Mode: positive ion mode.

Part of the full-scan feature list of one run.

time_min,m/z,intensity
0.68,492.250,1.2e5
0.68,480.514,1.1e5
0.68,463.341,7.8e4
0.71,505.424,3.2e5
0.71,504.376,1.6e5
0.71,505.498,1.1e5
0.72,515.373,1.5e5
0.72,520.335,1.0e5
0.72,523.378,9.3e4
0.72,513.393,9.2e4
0.72,517.461,8.8e4
0.72,523.219,7.7e4
0.72,527.930,6.7e4
0.72,511.400,6.6e4
0.74,545.323,1.4e5
0.74,517.349,1.2e5
0.74,503.205,9.1e4
0.74,507.477,8.7e4
0.75,531.484,1.4e5
0.75,525.251,1.2e5
0.75,531.512,1.0e5
0.75,529.328,8.8e4
0.75,515.480,6.8e4
0.75,537.949,6.7e4
0.75,526.519,6.6e4
0.75,522.386,6.0e4
0.75,530.527,6.0e4
0.76,518.393,4.5e5
0.76,547.231,1.3e5
0.76,546.400,1.1e5
0.76,523.404,7.6e4
0.76,501.856,7.2e4
0.77,544.408,2.9e5
0.77,507.365,1.7e5
0.77,541.538,1.6e5
0.77,513.334,1.3e5
0.77,522.560,1.2e5
0.77,527.409,1.2e5
0.77,538.590,1.2e5
0.77,547.543,8.5e4
